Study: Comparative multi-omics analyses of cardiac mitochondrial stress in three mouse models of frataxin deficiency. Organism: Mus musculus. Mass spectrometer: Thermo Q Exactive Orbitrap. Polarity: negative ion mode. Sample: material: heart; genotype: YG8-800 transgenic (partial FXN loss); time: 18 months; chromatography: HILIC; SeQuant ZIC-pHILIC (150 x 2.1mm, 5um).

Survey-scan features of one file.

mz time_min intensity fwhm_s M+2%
194.906 14.39 6.3e5 33 -
289.068 14.44 2.4e6 12 2
271.057 14.44 5.5e5 11 -
88.988 14.48 1.3e6 12 -
205.035 14.50 3.4e5 16 -
457.050 14.50 3.3e5 9 -
96.960 14.52 1.7e6 5 -
387.035 14.52 5.9e5 9 4
166.975 14.57 2.7e6 12 -
244.952 14.57 4.0e5 13 -
535.084 14.57 3.9e5 16 -
78.959 14.57 3.8e5 16 -
334.958 14.57 3.6e5 9 -
264.942 14.61 4.2e6 9 4
176.926 14.61 4.6e5 9 -
89.024 14.63 3.2e6 13 -
366.026 14.63 2.3e6 12 4
182.509 14.63 8.7e5 10 -
282.953 14.63 4.3e5 13 -
194.927 14.65 9.7e6 8 9
96.960 14.65 4.5e6 8 -
174.937 14.70 9.3e5 16 -
442.017 14.70 8.0e5 18 4
204.999 14.70 4.6e5 30 -
270.925 14.72 4.1e5 17 -
336.016 14.72 3.6e5 15 -
138.971 14.81 5.5e5 12 -
338.989 15.03 2.8e6 18 2
89.024 15.05 3.3e6 26 -
149.994 15.05 2.8e6 206 -
155.002 15.05 8.5e5 92 -
88.004 15.05 8.4e5 67 -
75.009 15.05 7.7e5 264 -
372.971 15.05 4.7e5 18 5
111.009 15.07 1.5e6 11 -
191.020 15.09 4.7e7 29 1
294.993 15.09 1.0e6 17 -
173.009 15.12 3.9e6 13 1
129.019 15.12 1.8e6 16 1
101.024 15.12 5.8e5 282 -
116.072 15.12 4.1e5 12 -
89.024 15.18 2.8e6 4 -
128.035 15.20 7.5e5 160 -
89.024 15.23 3.0e6 5 -
89.024 15.36 2.9e6 12 -
145.098 15.38 4.2e6 15 -
88.004 15.42 7.8e5 8 -
422.088 15.42 3.5e5 12 5
230.530 15.44 1.2e6 13 -
462.067 15.44 9.5e5 12 4
88.004 15.57 7.7e5 9 -
89.024 15.59 2.7e6 15 -
173.104 15.81 3.8e6 18 -
255.107 15.84 3.5e5 21 -
89.024 15.86 2.6e6 4 -
89.024 15.88 2.6e6 13 -
88.004 15.94 7.7e5 33 -
89.024 15.99 2.5e6 11 -
89.024 16.26 2.5e6 16 -
155.002 16.35 7.9e5 13 -
88.004 16.42 7.7e5 12 -
155.002 16.53 7.8e5 23 -
89.024 16.62 2.4e6 9 -
272.883 16.71 5.2e5 42 -
194.906 16.73 3.6e6 77 -
195.906 16.73 6.0e5 69 -
116.929 16.77 1.9e6 85 -
88.004 16.80 7.7e5 75 -
134.895 16.80 3.5e5 79 -
155.002 16.91 7.3e5 12 -
89.024 17.25 2.4e6 39 -
155.002 17.33 7.7e5 30 -
155.002 17.54 7.6e5 8 -
177.040 17.74 5.0e6 690 -
89.024 17.74 2.2e6 13 -
155.002 17.74 7.8e5 13 -
99.006 17.74 3.5e5 105 -
124.040 17.78 4.8e5 178 -
109.004 17.81 9.9e5 18 -
221.025 17.96 1.6e6 172 -
179.014 17.96 1.4e6 157 -
141.017 17.99 5.6e6 92 1
89.024 18.01 2.1e6 7 -
75.009 18.01 8.7e5 19 -
83.025 18.12 7.4e5 10 -
83.025 18.21 1.0e6 6 -
155.002 18.28 4.1e5 7 -
83.025 18.42 1.7e6 22 -
146.966 18.58 1.8e6 20 -
221.025 18.58 1.3e6 15 -
179.014 18.58 6.3e5 15 -
155.002 18.58 5.8e5 19 -
96.970 18.58 4.7e5 29 -
75.009 18.65 2.6e6 4 -
98.025 18.67 5.9e6 6 -
115.015 18.67 4.6e5 6 -
92.011 18.69 1.1e6 33 -
99.020 18.71 4.5e5 8 -
83.025 18.78 7.1e6 9 -
103.999 18.80 3.3e5 26 -
98.025 18.82 7.6e6 13 -
130.015 18.82 7.3e5 33 -
75.009 18.90 4.1e6 30 -
72.993 18.90 1.2e6 33 -
91.004 18.90 7.2e5 33 -
88.988 18.90 4.0e5 29 -
103.004 18.92 1.3e6 31 -
117.019 18.96 2.3e6 31 -
133.014 18.96 1.5e6 25 -
112.004 18.96 1.4e6 31 -
115.004 18.96 3.7e5 27 -
83.025 19.03 1.1e7 14 -
106.041 19.03 8.5e6 9 -
114.020 19.03 3.0e6 31 25
84.009 19.03 2.4e6 33 -
85.004 19.03 2.0e6 33 -
116.035 19.03 1.4e6 27 -
102.020 19.03 1.4e6 27 -
76.988 19.03 1.4e6 30 -
155.046 19.03 1.3e6 26 -
126.031 19.03 1.0e6 26 -
153.030 19.03 9.9e5 27 -
135.020 19.03 9.8e5 26 -
109.004 19.03 9.7e5 27 -
115.015 19.03 8.0e5 27 -
127.015 19.03 7.2e5 27 -
144.030 19.03 6.2e5 27 -
135.031 19.03 5.6e5 26 -
90.020 19.03 5.3e5 33 -
137.047 19.03 5.1e5 17 -
142.026 19.03 4.7e5 27 -
166.026 19.03 3.3e5 26 -
111.020 19.05 3.3e6 27 -
137.036 19.05 2.6e6 26 -
100.004 19.05 1.6e6 31 -
141.031 19.05 1.5e6 27 -
128.035 19.05 1.5e6 27 -
129.031 19.05 1.0e6 26 -
132.030 19.05 8.0e5 33 -
139.015 19.05 7.9e5 27 -
151.051 19.05 7.5e5 14 -
94.005 19.05 6.7e5 27 -
124.015 19.05 6.0e5 26 -
194.057 19.05 5.7e5 15 -
171.041 19.05 4.9e5 27 -
136.015 19.05 4.5e5 27 -
118.015 19.05 4.5e5 31 -
97.004 19.05 4.1e5 31 -
112.999 19.05 4.1e5 27 -
123.020 19.07 1.7e6 27 7
119.025 19.07 1.2e6 17 16
74.025 19.07 1.1e6 26 -
120.020 19.07 1.1e6 26 -
112.040 19.07 9.3e5 26 -
126.020 19.07 8.7e5 27 -
87.009 19.07 7.8e5 33 -
167.046 19.07 6.7e5 26 -
182.057 19.07 6.0e5 17 -
132.020 19.07 4.9e5 15 -
165.042 19.07 4.1e5 19 -
167.057 19.07 3.4e5 14 -
112.052 19.07 3.3e5 19 -
83.025 19.09 1.4e7 9 -
98.025 19.09 9.4e6 16 1
109.041 19.09 8.6e6 14 -
107.025 19.09 4.9e6 26 2
136.052 19.09 4.1e6 14 -
122.036 19.09 4.1e6 19 -
97.041 19.09 4.0e6 17 -
125.036 19.09 4.0e6 26 -
113.036 19.09 3.8e6 26 -
134.036 19.09 3.3e6 15 -
91.030 19.09 2.6e6 14 4
108.020 19.09 2.5e6 26 -
95.025 19.09 2.4e6 26 -
92.025 19.09 2.4e6 25 17
121.041 19.09 2.4e6 14 -
99.020 19.09 2.2e6 26 -
86.025 19.09 2.1e6 26 -
152.046 19.09 2.1e6 19 -
96.009 19.09 1.9e6 27 -
82.030 19.09 1.8e6 19 24
138.031 19.09 1.7e6 26 22
140.046 19.09 1.7e6 14 18
127.051 19.09 1.5e6 14 -
164.047 19.09 1.5e6 14 -
169.062 19.09 1.4e6 19 -
110.036 19.09 1.4e6 17 -
150.031 19.09 1.4e6 19 -
93.009 19.09 1.3e6 26 -
154.062 19.09 1.1e6 14 10
149.047 19.09 9.0e5 17 -
161.047 19.09 8.5e5 14 -
110.025 19.09 7.9e5 26 -
179.057 19.09 7.8e5 14 -
104.025 19.09 7.7e5 17 -
168.041 19.09 6.9e5 26 -
143.046 19.09 6.8e5 26 -
101.036 19.09 6.5e5 19 -
100.040 19.09 5.9e5 25 -
